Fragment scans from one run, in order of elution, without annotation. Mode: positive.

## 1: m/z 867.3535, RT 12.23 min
- m/z: 453.1664 | I: 100
- m/z: 454.1696 | I: 26
- m/z: 455.1672 | I: 13
- m/z: 456.1663 | I: 3

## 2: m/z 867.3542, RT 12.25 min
- m/z: 453.1665 | I: 100
- m/z: 454.1704 | I: 28
- m/z: 455.1678 | I: 11
- m/z: 456.1724 | I: 6

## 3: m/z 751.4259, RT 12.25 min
- m/z: 119.0897 | I: 4
- m/z: 122.9785 | I: 4
- m/z: 222.8274 | I: 4
- m/z: 258.9771 | I: 4
- m/z: 303.1217 | I: 4
- m/z: 314.2768 | I: 4
- m/z: 337.2335 | I: 100
- m/z: 338.2372 | I: 30
- m/z: 338.2927 | I: 4
- m/z: 339.2368 | I: 7
- m/z: 437.1940 | I: 27
- m/z: 438.1963 | I: 14
- m/z: 439.1882 | I: 4
- m/z: 503.7970 | I: 4

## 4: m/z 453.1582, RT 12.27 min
- m/z: 218.0459 | I: 69
- m/z: 238.1761 | I: 66
- m/z: 239.1569 | I: 66
- m/z: 253.1200 | I: 63
- m/z: 328.2425 | I: 85
- m/z: 330.0190 | I: 65
- m/z: 354.1423 | I: 100
- m/z: 372.7144 | I: 63
- m/z: 377.1000 | I: 68
- m/z: 413.1169 | I: 82
- m/z: 437.1831 | I: 75
- m/z: 438.8172 | I: 71
- m/z: 450.7678 | I: 63
- m/z: 451.3053 | I: 74

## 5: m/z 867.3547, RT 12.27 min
- m/z: 437.1933 | I: 3
- m/z: 453.1654 | I: 100
- m/z: 454.1680 | I: 24
- m/z: 455.1628 | I: 11

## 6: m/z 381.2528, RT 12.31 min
- m/z: 100.9143 | I: 17
- m/z: 140.9960 | I: 16
- m/z: 171.0613 | I: 100
- m/z: 173.0723 | I: 23
- m/z: 176.2071 | I: 19
- m/z: 211.0898 | I: 17
- m/z: 238.8494 | I: 23
- m/z: 250.0830 | I: 19
- m/z: 303.1875 | I: 23
- m/z: 334.3251 | I: 18
- m/z: 341.8972 | I: 17
- m/z: 361.8475 | I: 20
- m/z: 373.3989 | I: 18
- m/z: 377.1505 | I: 17

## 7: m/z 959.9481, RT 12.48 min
- m/z: 220.1176 | I: 80
- m/z: 385.8392 | I: 82
- m/z: 409.3233 | I: 100
- m/z: 437.1978 | I: 88
- m/z: 698.7261 | I: 82
- m/z: 816.2614 | I: 72
- m/z: 826.0715 | I: 76
- m/z: 843.8832 | I: 86
- m/z: 880.2227 | I: 78
- m/z: 880.5195 | I: 94
- m/z: 881.2462 | I: 82
- m/z: 886.2401 | I: 82
- m/z: 888.0897 | I: 84

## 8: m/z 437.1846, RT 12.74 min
- m/z: 106.9052 | I: 94
- m/z: 142.8456 | I: 72
- m/z: 180.0324 | I: 98
- m/z: 181.1746 | I: 86
- m/z: 184.2227 | I: 77
- m/z: 288.1948 | I: 91
- m/z: 350.1167 | I: 83
- m/z: 358.3505 | I: 75
- m/z: 373.2225 | I: 78
- m/z: 377.7233 | I: 100
- m/z: 379.3924 | I: 83
- m/z: 411.1176 | I: 75
- m/z: 418.3854 | I: 81
- m/z: 418.8334 | I: 78

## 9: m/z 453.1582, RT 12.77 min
- m/z: 198.1235 | I: 100
- m/z: 258.7213 | I: 83
- m/z: 345.1625 | I: 87
- m/z: 367.6983 | I: 79
- m/z: 381.3721 | I: 75
- m/z: 387.2131 | I: 73
- m/z: 390.3409 | I: 81
- m/z: 393.0392 | I: 85
- m/z: 395.9448 | I: 98
- m/z: 451.4291 | I: 52

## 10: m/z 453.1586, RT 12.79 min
- m/z: 112.0698 | I: 89
- m/z: 158.9599 | I: 58
- m/z: 229.9187 | I: 77
- m/z: 246.1206 | I: 58
- m/z: 273.1178 | I: 70
- m/z: 338.0478 | I: 58
- m/z: 353.8358 | I: 61
- m/z: 373.9840 | I: 77
- m/z: 383.8715 | I: 66
- m/z: 387.0132 | I: 70
- m/z: 404.7338 | I: 100
- m/z: 415.3131 | I: 77
- m/z: 424.3544 | I: 70
- m/z: 451.4068 | I: 62

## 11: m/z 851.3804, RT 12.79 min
- m/z: 245.1878 | I: 4
- m/z: 303.1185 | I: 11
- m/z: 317.7906 | I: 5
- m/z: 399.4058 | I: 6
- m/z: 437.0601 | I: 4
- m/z: 437.1913 | I: 100
- m/z: 437.3265 | I: 5
- m/z: 438.1989 | I: 39
- m/z: 439.1949 | I: 13
- m/z: 440.2013 | I: 4
- m/z: 526.8026 | I: 4
- m/z: 774.7736 | I: 5
- m/z: 807.9788 | I: 9
- m/z: 808.0153 | I: 11

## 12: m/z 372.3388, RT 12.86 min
- m/z: 84.9662 | I: 11
- m/z: 138.1297 | I: 10
- m/z: 174.9991 | I: 10
- m/z: 175.0175 | I: 10
- m/z: 184.8923 | I: 10
- m/z: 186.9719 | I: 10
- m/z: 213.9420 | I: 13
- m/z: 282.9675 | I: 10
- m/z: 283.2630 | I: 100
- m/z: 283.7817 | I: 11
- m/z: 284.2638 | I: 26
- m/z: 346.8280 | I: 9
- m/z: 347.0912 | I: 11
- m/z: 370.3589 | I: 9

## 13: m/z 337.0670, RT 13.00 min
- m/z: 68.0130 | I: 81
- m/z: 171.8772 | I: 77
- m/z: 215.1374 | I: 100
- m/z: 230.8339 | I: 98
- m/z: 234.8459 | I: 98
- m/z: 260.9958 | I: 75
- m/z: 273.1472 | I: 73
- m/z: 319.1472 | I: 81

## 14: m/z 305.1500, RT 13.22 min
- m/z: 87.1097 | I: 93
- m/z: 128.1481 | I: 100
- m/z: 192.0574 | I: 79
- m/z: 231.9572 | I: 72
- m/z: 237.8753 | I: 64
- m/z: 240.1740 | I: 72
- m/z: 241.1064 | I: 63
- m/z: 249.1680 | I: 88
- m/z: 256.8814 | I: 60
- m/z: 263.1095 | I: 72
- m/z: 263.8995 | I: 82
- m/z: 282.1312 | I: 61
- m/z: 287.1413 | I: 61
- m/z: 288.2385 | I: 72

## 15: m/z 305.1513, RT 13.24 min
- m/z: 143.0312 | I: 89
- m/z: 149.0173 | I: 72
- m/z: 161.9348 | I: 93
- m/z: 175.9035 | I: 87
- m/z: 219.9549 | I: 74
- m/z: 236.2635 | I: 87
- m/z: 245.8831 | I: 69
- m/z: 253.8651 | I: 76
- m/z: 265.1669 | I: 78
- m/z: 270.8561 | I: 81
- m/z: 283.9328 | I: 85
- m/z: 293.0978 | I: 69
- m/z: 293.7525 | I: 100
- m/z: 303.1349 | I: 69

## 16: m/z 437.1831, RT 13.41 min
- m/z: 139.0294 | I: 49
- m/z: 165.0804 | I: 70
- m/z: 199.0488 | I: 65
- m/z: 284.0600 | I: 53
- m/z: 303.1140 | I: 67
- m/z: 316.6984 | I: 51
- m/z: 319.7733 | I: 50
- m/z: 355.1020 | I: 62
- m/z: 364.3772 | I: 74
- m/z: 383.3114 | I: 67
- m/z: 388.8239 | I: 50
- m/z: 408.8239 | I: 52
- m/z: 411.8316 | I: 53
- m/z: 421.3669 | I: 100

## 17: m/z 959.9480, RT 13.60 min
- m/z: 90.9746 | I: 10
- m/z: 482.7954 | I: 9
- m/z: 576.8885 | I: 8
- m/z: 695.7036 | I: 10
- m/z: 765.2177 | I: 8
- m/z: 776.6906 | I: 7
- m/z: 805.8988 | I: 8
- m/z: 822.6706 | I: 9
- m/z: 833.6105 | I: 9
- m/z: 843.7380 | I: 8
- m/z: 875.9063 | I: 10
- m/z: 897.0203 | I: 9
- m/z: 903.6255 | I: 9
- m/z: 959.9595 | I: 100

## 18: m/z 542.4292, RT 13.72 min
- m/z: 100.9083 | I: 19
- m/z: 109.0997 | I: 16
- m/z: 110.9327 | I: 15
- m/z: 212.0366 | I: 19
- m/z: 215.1269 | I: 95
- m/z: 216.1280 | I: 29
- m/z: 217.1330 | I: 17
- m/z: 249.9949 | I: 18
- m/z: 269.1454 | I: 14
- m/z: 283.2634 | I: 100
- m/z: 284.2646 | I: 24
- m/z: 285.2858 | I: 16
- m/z: 454.9741 | I: 14
- m/z: 463.9762 | I: 15

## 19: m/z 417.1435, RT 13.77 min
- m/z: 129.9819 | I: 79
- m/z: 132.9900 | I: 70
- m/z: 133.9834 | I: 91
- m/z: 137.1070 | I: 100
- m/z: 216.9160 | I: 79
- m/z: 221.0542 | I: 86
- m/z: 282.9776 | I: 100
- m/z: 285.8038 | I: 77
- m/z: 285.8745 | I: 71
- m/z: 294.1959 | I: 71
- m/z: 349.0557 | I: 86
- m/z: 357.1491 | I: 79
- m/z: 367.0493 | I: 89
- m/z: 415.3979 | I: 80

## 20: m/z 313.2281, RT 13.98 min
- m/z: 97.0688 | I: 68
- m/z: 103.8628 | I: 72
- m/z: 107.9676 | I: 71
- m/z: 162.1831 | I: 92
- m/z: 215.8942 | I: 68
- m/z: 218.7992 | I: 65
- m/z: 249.8660 | I: 66
- m/z: 252.1933 | I: 65
- m/z: 259.1534 | I: 71
- m/z: 271.1631 | I: 100
- m/z: 274.8473 | I: 78
- m/z: 280.1356 | I: 94
- m/z: 283.8350 | I: 80
- m/z: 311.1936 | I: 100

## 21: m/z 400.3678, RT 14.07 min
- m/z: 106.0630 | I: 13
- m/z: 109.1018 | I: 12
- m/z: 121.0985 | I: 12
- m/z: 149.0610 | I: 13
- m/z: 158.9522 | I: 12
- m/z: 221.1874 | I: 14
- m/z: 307.8598 | I: 13
- m/z: 311.2949 | I: 100
- m/z: 312.2987 | I: 18
- m/z: 318.8877 | I: 13
- m/z: 368.2204 | I: 13
- m/z: 374.4458 | I: 14
- m/z: 381.3911 | I: 11
- m/z: 398.3242 | I: 12

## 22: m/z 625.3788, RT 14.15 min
- m/z: 272.1613 | I: 82
- m/z: 297.1942 | I: 78
- m/z: 331.9458 | I: 84
- m/z: 337.1736 | I: 90
- m/z: 340.1551 | I: 90
- m/z: 354.9297 | I: 74
- m/z: 362.9199 | I: 88
- m/z: 475.6719 | I: 80
- m/z: 507.0369 | I: 72
- m/z: 532.0690 | I: 78
- m/z: 558.8377 | I: 100
- m/z: 592.0801 | I: 90
- m/z: 622.1702 | I: 80
- m/z: 622.4482 | I: 70

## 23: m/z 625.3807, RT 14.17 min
- m/z: 145.0210 | I: 75
- m/z: 184.8932 | I: 100
- m/z: 313.2476 | I: 69
- m/z: 337.1372 | I: 92
- m/z: 347.1695 | I: 88
- m/z: 351.1229 | I: 73
- m/z: 406.4695 | I: 78
- m/z: 421.2645 | I: 80
- m/z: 470.6542 | I: 84
- m/z: 495.0527 | I: 92
- m/z: 518.5574 | I: 80
- m/z: 543.1404 | I: 82
- m/z: 559.7936 | I: 76
- m/z: 604.4898 | I: 69

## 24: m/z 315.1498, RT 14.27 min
- m/z: 52.0330 | I: 39
- m/z: 109.9267 | I: 48
- m/z: 131.0872 | I: 39
- m/z: 143.0098 | I: 36
- m/z: 171.0061 | I: 82
- m/z: 178.1253 | I: 37
- m/z: 236.9309 | I: 41
- m/z: 259.2016 | I: 44
- m/z: 295.0895 | I: 89
- m/z: 296.0734 | I: 40
- m/z: 297.8878 | I: 39
- m/z: 301.8723 | I: 42
- m/z: 305.2395 | I: 50
- m/z: 313.0972 | I: 100

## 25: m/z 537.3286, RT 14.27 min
- m/z: 147.9042 | I: 33
- m/z: 155.1089 | I: 28
- m/z: 167.0401 | I: 42
- m/z: 195.1009 | I: 33
- m/z: 259.1215 | I: 30
- m/z: 261.1407 | I: 33
- m/z: 270.2788 | I: 100
- m/z: 283.1319 | I: 32
- m/z: 296.2960 | I: 31
- m/z: 336.9233 | I: 29
- m/z: 421.3503 | I: 30
- m/z: 505.3178 | I: 34
- m/z: 534.4456 | I: 33
- m/z: 535.4123 | I: 28

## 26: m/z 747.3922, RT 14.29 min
- m/z: 85.0231 | I: 35
- m/z: 119.9841 | I: 37
- m/z: 125.9875 | I: 38
- m/z: 152.0453 | I: 38
- m/z: 182.0300 | I: 36
- m/z: 327.0859 | I: 45
- m/z: 328.0929 | I: 94
- m/z: 329.0893 | I: 55
- m/z: 453.2740 | I: 100
- m/z: 454.2847 | I: 40
- m/z: 601.3468 | I: 64
- m/z: 603.5522 | I: 96
- m/z: 680.9211 | I: 43
- m/z: 745.5441 | I: 39

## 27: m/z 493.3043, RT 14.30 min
- m/z: 184.0550 | I: 88
- m/z: 193.0267 | I: 84
- m/z: 262.0902 | I: 82
- m/z: 352.0556 | I: 73
- m/z: 357.1440 | I: 98
- m/z: 382.2778 | I: 100
- m/z: 398.8766 | I: 84
- m/z: 419.2607 | I: 74
- m/z: 430.9024 | I: 90
- m/z: 455.1227 | I: 88
- m/z: 477.2598 | I: 71
- m/z: 490.2766 | I: 84

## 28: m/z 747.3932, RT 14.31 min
- m/z: 113.0135 | I: 28
- m/z: 198.1539 | I: 29
- m/z: 200.9496 | I: 29
- m/z: 327.0822 | I: 100
- m/z: 328.0869 | I: 61
- m/z: 329.0917 | I: 38
- m/z: 341.1172 | I: 28
- m/z: 453.2755 | I: 71
- m/z: 454.2819 | I: 72
- m/z: 455.2812 | I: 77
- m/z: 475.1441 | I: 32
- m/z: 601.3491 | I: 47
- m/z: 602.3424 | I: 46
- m/z: 603.5366 | I: 40

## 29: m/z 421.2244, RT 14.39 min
- m/z: 76.9876 | I: 38
- m/z: 146.9816 | I: 100
- m/z: 179.0082 | I: 38
- m/z: 221.0526 | I: 37
- m/z: 240.0907 | I: 36
- m/z: 241.8704 | I: 31
- m/z: 310.8671 | I: 34
- m/z: 321.1412 | I: 37
- m/z: 343.8617 | I: 32
- m/z: 371.9389 | I: 43
- m/z: 405.2021 | I: 32
- m/z: 418.9551 | I: 34
- m/z: 419.1896 | I: 68
- m/z: 419.3015 | I: 32

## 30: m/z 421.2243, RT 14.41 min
- m/z: 145.1311 | I: 21
- m/z: 146.9828 | I: 41
- m/z: 203.1415 | I: 28
- m/z: 208.8576 | I: 19
- m/z: 214.9506 | I: 20
- m/z: 217.1096 | I: 20
- m/z: 218.9170 | I: 26
- m/z: 228.8605 | I: 25
- m/z: 251.0062 | I: 20
- m/z: 265.1733 | I: 20
- m/z: 314.7852 | I: 19
- m/z: 321.1404 | I: 45
- m/z: 347.9040 | I: 22
- m/z: 419.1863 | I: 100

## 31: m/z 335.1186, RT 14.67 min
- m/z: 135.0916 | I: 5
- m/z: 149.9176 | I: 4
- m/z: 184.8876 | I: 4
- m/z: 201.0561 | I: 4
- m/z: 220.8915 | I: 4
- m/z: 223.1395 | I: 4
- m/z: 261.1469 | I: 5
- m/z: 265.0671 | I: 4
- m/z: 274.2964 | I: 4
- m/z: 275.9736 | I: 4
- m/z: 295.2381 | I: 5
- m/z: 297.0398 | I: 5
- m/z: 305.9073 | I: 3
- m/z: 335.1233 | I: 100

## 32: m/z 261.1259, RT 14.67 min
- m/z: 47.9360 | I: 95
- m/z: 53.0834 | I: 70
- m/z: 64.9059 | I: 96
- m/z: 109.0145 | I: 100
- m/z: 158.9698 | I: 88
- m/z: 173.8740 | I: 93
- m/z: 195.0174 | I: 91
- m/z: 246.8016 | I: 75

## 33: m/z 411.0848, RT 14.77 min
- m/z: 223.0681 | I: 100
- m/z: 265.8478 | I: 67
- m/z: 274.0261 | I: 69
- m/z: 282.0442 | I: 63
- m/z: 296.0217 | I: 57
- m/z: 314.2768 | I: 56
- m/z: 320.8633 | I: 67
- m/z: 323.2601 | I: 91
- m/z: 332.3591 | I: 57
- m/z: 372.3189 | I: 64
- m/z: 389.1812 | I: 66
- m/z: 401.1137 | I: 77
- m/z: 405.6829 | I: 63
- m/z: 408.3975 | I: 61

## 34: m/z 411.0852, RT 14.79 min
- m/z: 106.0978 | I: 84
- m/z: 194.0401 | I: 86
- m/z: 225.0462 | I: 76
- m/z: 234.2909 | I: 70
- m/z: 266.0424 | I: 68
- m/z: 276.9276 | I: 71
- m/z: 293.8305 | I: 89
- m/z: 314.2272 | I: 94
- m/z: 320.8489 | I: 68
- m/z: 330.0190 | I: 68
- m/z: 379.8376 | I: 79
- m/z: 386.7151 | I: 100
- m/z: 392.2221 | I: 81
- m/z: 404.8573 | I: 68

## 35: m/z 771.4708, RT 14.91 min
- m/z: 158.9546 | I: 40
- m/z: 190.0462 | I: 46
- m/z: 216.9217 | I: 53
- m/z: 226.8443 | I: 40
- m/z: 226.9541 | I: 63
- m/z: 442.8457 | I: 50
- m/z: 483.9594 | I: 67
- m/z: 551.2968 | I: 41
- m/z: 586.4603 | I: 43
- m/z: 649.1305 | I: 46
- m/z: 684.9362 | I: 58
- m/z: 727.7900 | I: 73
- m/z: 746.7699 | I: 44
- m/z: 768.5311 | I: 100

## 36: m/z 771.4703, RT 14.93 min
- m/z: 226.8835 | I: 8
- m/z: 226.9425 | I: 15
- m/z: 261.2563 | I: 6
- m/z: 310.9267 | I: 5
- m/z: 338.1794 | I: 6
- m/z: 430.9072 | I: 8
- m/z: 533.4840 | I: 5
- m/z: 563.3732 | I: 7
- m/z: 578.2906 | I: 5
- m/z: 604.2888 | I: 5
- m/z: 653.4843 | I: 6
- m/z: 685.3901 | I: 5
- m/z: 746.1561 | I: 6
- m/z: 771.4775 | I: 100

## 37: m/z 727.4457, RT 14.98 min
- m/z: 128.9492 | I: 3
- m/z: 226.9502 | I: 3
- m/z: 267.1215 | I: 3
- m/z: 436.2530 | I: 3
- m/z: 536.3196 | I: 3
- m/z: 571.3902 | I: 3
- m/z: 615.3181 | I: 3
- m/z: 641.3461 | I: 4
- m/z: 646.2994 | I: 3
- m/z: 661.0670 | I: 2
- m/z: 674.3050 | I: 3
- m/z: 721.9299 | I: 3
- m/z: 723.5204 | I: 3
- m/z: 727.4565 | I: 100

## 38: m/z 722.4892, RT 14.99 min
- m/z: 121.0635 | I: 55
- m/z: 226.9457 | I: 100
- m/z: 317.9253 | I: 55
- m/z: 347.1581 | I: 58
- m/z: 376.2582 | I: 68
- m/z: 552.2417 | I: 78
- m/z: 576.8412 | I: 55
- m/z: 579.5165 | I: 58
- m/z: 654.9097 | I: 71
- m/z: 685.5099 | I: 63
- m/z: 691.4426 | I: 57
- m/z: 705.4873 | I: 75
- m/z: 708.2443 | I: 54
- m/z: 720.4636 | I: 54

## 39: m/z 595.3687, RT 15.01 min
- m/z: 125.0998 | I: 9
- m/z: 147.1135 | I: 8
- m/z: 171.0040 | I: 8
- m/z: 271.1833 | I: 8
- m/z: 322.2265 | I: 8
- m/z: 335.9755 | I: 10
- m/z: 414.7812 | I: 7
- m/z: 459.0329 | I: 9
- m/z: 460.9624 | I: 9
- m/z: 571.2469 | I: 8
- m/z: 592.4811 | I: 15
- m/z: 593.3781 | I: 9
- m/z: 593.4907 | I: 8
- m/z: 595.3765 | I: 100

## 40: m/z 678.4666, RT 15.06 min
- m/z: 133.0898 | I: 55
- m/z: 207.1322 | I: 40
- m/z: 230.1025 | I: 37
- m/z: 248.8694 | I: 34
- m/z: 255.1444 | I: 46
- m/z: 264.9235 | I: 41
- m/z: 323.1597 | I: 44
- m/z: 407.8424 | I: 46
- m/z: 419.1748 | I: 34
- m/z: 421.3619 | I: 36
- m/z: 453.2348 | I: 34
- m/z: 557.2560 | I: 35
- m/z: 665.6442 | I: 35
- m/z: 678.4628 | I: 100

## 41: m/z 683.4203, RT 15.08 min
- m/z: 142.9333 | I: 79
- m/z: 231.9296 | I: 91
- m/z: 250.1740 | I: 77
- m/z: 335.2679 | I: 77
- m/z: 419.2151 | I: 75
- m/z: 498.9120 | I: 85
- m/z: 502.8185 | I: 83
- m/z: 509.4861 | I: 83
- m/z: 549.7694 | I: 96
- m/z: 552.8585 | I: 96
- m/z: 597.3358 | I: 81
- m/z: 619.8975 | I: 100
- m/z: 679.1192 | I: 92
- m/z: 680.4863 | I: 94

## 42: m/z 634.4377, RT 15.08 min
- m/z: 121.0699 | I: 42
- m/z: 133.0839 | I: 42
- m/z: 158.9621 | I: 46
- m/z: 215.1225 | I: 47
- m/z: 226.9460 | I: 100
- m/z: 245.1031 | I: 44
- m/z: 248.2260 | I: 49
- m/z: 362.9239 | I: 65
- m/z: 415.7301 | I: 39
- m/z: 490.0865 | I: 39
- m/z: 553.3110 | I: 73
- m/z: 567.3051 | I: 40
- m/z: 617.4213 | I: 39
- m/z: 618.4333 | I: 42

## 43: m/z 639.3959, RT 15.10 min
- m/z: 171.0535 | I: 82
- m/z: 185.0797 | I: 82
- m/z: 226.9567 | I: 77
- m/z: 247.0798 | I: 80
- m/z: 301.1392 | I: 90
- m/z: 365.1298 | I: 98
- m/z: 383.1849 | I: 78
- m/z: 389.9628 | I: 83
- m/z: 418.0143 | I: 92
- m/z: 472.8194 | I: 85
- m/z: 481.3315 | I: 87
- m/z: 582.7789 | I: 85
- m/z: 585.2175 | I: 85
- m/z: 599.4067 | I: 100

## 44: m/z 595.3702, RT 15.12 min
- m/z: 90.9784 | I: 37
- m/z: 156.0745 | I: 42
- m/z: 174.0472 | I: 47
- m/z: 226.9476 | I: 46
- m/z: 301.1427 | I: 39
- m/z: 319.2253 | I: 40
- m/z: 425.7162 | I: 37
- m/z: 509.2771 | I: 82
- m/z: 510.2493 | I: 49
- m/z: 518.0356 | I: 37
- m/z: 523.2870 | I: 44
- m/z: 533.1573 | I: 44
- m/z: 591.8617 | I: 37
- m/z: 592.4948 | I: 100

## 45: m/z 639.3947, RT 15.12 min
- m/z: 158.9647 | I: 98
- m/z: 184.1035 | I: 89
- m/z: 186.0830 | I: 80
- m/z: 199.0881 | I: 83
- m/z: 243.1188 | I: 81
- m/z: 333.9466 | I: 83
- m/z: 458.8498 | I: 81
- m/z: 475.7888 | I: 93
- m/z: 513.2746 | I: 78
- m/z: 527.5515 | I: 80
- m/z: 562.7305 | I: 78
- m/z: 587.1403 | I: 100
- m/z: 587.7819 | I: 81
- m/z: 608.1010 | I: 87

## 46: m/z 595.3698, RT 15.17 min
- m/z: 126.0635 | I: 59
- m/z: 153.9657 | I: 57
- m/z: 199.0938 | I: 74
- m/z: 200.1117 | I: 63
- m/z: 201.0730 | I: 58
- m/z: 226.9434 | I: 86
- m/z: 243.1258 | I: 100
- m/z: 276.1190 | I: 60
- m/z: 314.0687 | I: 57
- m/z: 367.8162 | I: 61
- m/z: 448.3120 | I: 58
- m/z: 528.0821 | I: 58
- m/z: 546.3360 | I: 59
- m/z: 575.4047 | I: 78

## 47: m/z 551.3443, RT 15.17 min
- m/z: 127.0317 | I: 64
- m/z: 139.0717 | I: 73
- m/z: 259.1277 | I: 70
- m/z: 264.8201 | I: 65
- m/z: 271.1541 | I: 69
- m/z: 287.1494 | I: 78
- m/z: 288.1438 | I: 64
- m/z: 341.9966 | I: 73
- m/z: 350.0046 | I: 68
- m/z: 425.2137 | I: 95
- m/z: 465.2432 | I: 100
- m/z: 479.2598 | I: 72
- m/z: 490.5632 | I: 84
- m/z: 549.3315 | I: 76

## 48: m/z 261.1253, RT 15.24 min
- m/z: 195.1285 | I: 5
- m/z: 227.1923 | I: 6
- m/z: 240.8715 | I: 6
- m/z: 261.1292 | I: 100

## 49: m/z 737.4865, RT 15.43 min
- m/z: 345.1178 | I: 81
- m/z: 363.1361 | I: 71
- m/z: 375.2552 | I: 67
- m/z: 382.8658 | I: 62
- m/z: 486.8497 | I: 70
- m/z: 519.7362 | I: 67
- m/z: 544.9739 | I: 64
- m/z: 559.9435 | I: 74
- m/z: 584.3420 | I: 65
- m/z: 598.4805 | I: 68
- m/z: 653.7999 | I: 65
- m/z: 695.9353 | I: 72
- m/z: 734.5365 | I: 93
- m/z: 735.4700 | I: 100

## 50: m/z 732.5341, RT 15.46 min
- m/z: 54.0507 | I: 30
- m/z: 126.8714 | I: 36
- m/z: 133.0932 | I: 40
- m/z: 184.0706 | I: 100
- m/z: 185.0798 | I: 27
- m/z: 226.9530 | I: 23
- m/z: 255.9622 | I: 24
- m/z: 351.2791 | I: 23
- m/z: 403.8208 | I: 31
- m/z: 477.3617 | I: 27
- m/z: 600.0977 | I: 27
- m/z: 640.9769 | I: 23
- m/z: 695.7458 | I: 31
- m/z: 716.0198 | I: 27

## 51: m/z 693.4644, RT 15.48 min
- m/z: 97.1001 | I: 28
- m/z: 109.0976 | I: 32
- m/z: 300.2626 | I: 35
- m/z: 369.7616 | I: 31
- m/z: 453.1163 | I: 33
- m/z: 551.5032 | I: 100
- m/z: 552.5081 | I: 55
- m/z: 553.5130 | I: 26
- m/z: 559.5952 | I: 29
- m/z: 565.3825 | I: 26
- m/z: 599.5050 | I: 41
- m/z: 601.4296 | I: 35
- m/z: 611.6992 | I: 26
- m/z: 675.3698 | I: 27

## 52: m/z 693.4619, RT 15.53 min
- m/z: 171.1004 | I: 5
- m/z: 250.0734 | I: 4
- m/z: 298.9911 | I: 5
- m/z: 340.2098 | I: 4
- m/z: 352.9036 | I: 5
- m/z: 370.2859 | I: 5
- m/z: 458.2316 | I: 5
- m/z: 492.0319 | I: 5
- m/z: 551.4999 | I: 24
- m/z: 552.4977 | I: 12
- m/z: 553.5099 | I: 5
- m/z: 677.0361 | I: 5
- m/z: 691.4682 | I: 6
- m/z: 693.4720 | I: 100

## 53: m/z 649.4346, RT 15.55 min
- m/z: 106.9689 | I: 43
- m/z: 132.0345 | I: 45
- m/z: 137.1303 | I: 46
- m/z: 158.9590 | I: 100
- m/z: 173.0822 | I: 47
- m/z: 226.9583 | I: 92
- m/z: 233.0132 | I: 54
- m/z: 272.0002 | I: 50
- m/z: 447.8105 | I: 57
- m/z: 487.2622 | I: 47
- m/z: 510.9252 | I: 54
- m/z: 516.7950 | I: 46
- m/z: 540.3925 | I: 46
- m/z: 607.9243 | I: 48

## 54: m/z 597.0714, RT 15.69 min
- m/z: 226.9555 | I: 74
- m/z: 279.2169 | I: 90
- m/z: 281.1626 | I: 76
- m/z: 297.2354 | I: 81
- m/z: 311.8400 | I: 83
- m/z: 317.2089 | I: 64
- m/z: 339.3224 | I: 78
- m/z: 384.1873 | I: 71
- m/z: 394.8957 | I: 78
- m/z: 563.8601 | I: 74
- m/z: 578.9562 | I: 71
- m/z: 581.7085 | I: 100
- m/z: 581.8669 | I: 67
- m/z: 594.5156 | I: 78

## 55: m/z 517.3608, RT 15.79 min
- m/z: 77.0085 | I: 8
- m/z: 177.1197 | I: 7
- m/z: 199.1442 | I: 6
- m/z: 221.1311 | I: 8
- m/z: 351.9434 | I: 7
- m/z: 396.0392 | I: 7
- m/z: 429.1687 | I: 8
- m/z: 474.1447 | I: 7
- m/z: 490.4043 | I: 7
- m/z: 492.3986 | I: 6
- m/z: 494.9724 | I: 6
- m/z: 515.2578 | I: 6
- m/z: 515.3511 | I: 7
- m/z: 517.3680 | I: 100

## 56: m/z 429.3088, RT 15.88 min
- m/z: 145.9617 | I: 35
- m/z: 165.0571 | I: 39
- m/z: 177.0930 | I: 36
- m/z: 197.9100 | I: 32
- m/z: 226.9486 | I: 100
- m/z: 272.1607 | I: 33
- m/z: 301.1140 | I: 34
- m/z: 321.1731 | I: 33
- m/z: 323.8503 | I: 36
- m/z: 359.4354 | I: 32
- m/z: 371.1900 | I: 38
- m/z: 409.2822 | I: 32
- m/z: 418.0097 | I: 39
- m/z: 421.3900 | I: 34

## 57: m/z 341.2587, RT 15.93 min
- m/z: 47.0595 | I: 100
- m/z: 107.9676 | I: 64
- m/z: 187.0483 | I: 60
- m/z: 212.0425 | I: 95
- m/z: 272.9532 | I: 67
- m/z: 281.1359 | I: 91
- m/z: 297.7916 | I: 72
- m/z: 298.2821 | I: 66
- m/z: 299.1602 | I: 71
- m/z: 301.1429 | I: 90
- m/z: 326.2050 | I: 62
- m/z: 326.2589 | I: 71
- m/z: 339.2674 | I: 67
- m/z: 339.2968 | I: 97

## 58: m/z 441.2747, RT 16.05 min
- m/z: 107.0533 | I: 5
- m/z: 115.0710 | I: 6
- m/z: 179.1147 | I: 5
- m/z: 226.9513 | I: 6
- m/z: 243.8119 | I: 5
- m/z: 254.1345 | I: 5
- m/z: 280.1520 | I: 7
- m/z: 298.1418 | I: 6
- m/z: 371.6892 | I: 6
- m/z: 376.3210 | I: 8
- m/z: 421.3764 | I: 6
- m/z: 439.2573 | I: 9
- m/z: 439.3178 | I: 11
- m/z: 441.2812 | I: 100

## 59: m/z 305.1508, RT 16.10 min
- m/z: 149.0224 | I: 100
- m/z: 163.0486 | I: 54
- m/z: 200.8812 | I: 54
- m/z: 201.0589 | I: 64
- m/z: 201.2509 | I: 54
- m/z: 209.7532 | I: 60
- m/z: 239.1602 | I: 71
- m/z: 243.8929 | I: 49
- m/z: 249.2089 | I: 55
- m/z: 277.8781 | I: 49
- m/z: 294.2950 | I: 59
- m/z: 297.2800 | I: 49
- m/z: 301.8513 | I: 56
- m/z: 303.1508 | I: 79

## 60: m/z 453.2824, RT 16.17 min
- m/z: 104.9427 | I: 93
- m/z: 122.0555 | I: 71
- m/z: 172.0000 | I: 87
- m/z: 174.0946 | I: 96
- m/z: 239.1696 | I: 87
- m/z: 254.0617 | I: 71
- m/z: 298.6750 | I: 67
- m/z: 323.3928 | I: 71
- m/z: 336.1511 | I: 75
- m/z: 353.2556 | I: 76
- m/z: 362.2189 | I: 76
- m/z: 373.1492 | I: 73
- m/z: 374.9931 | I: 100
- m/z: 385.1671 | I: 69

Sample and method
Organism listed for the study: Microbial and fungal isolates from lichen
Acquired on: maXis
Preparation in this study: Agar plugs extracted with 4:1 ethyl acetate-methanol plus 0.1% TFA, sonicated, dried, resuspended in acetonitrile; UHPLC Kinetex C18 with water/acetonitrile formic acid gradient, maXis Q-TOF, ESI positive, data-dependent MS/MS.
Material: agar culture extract
Dataset: Lichen isolates
Repository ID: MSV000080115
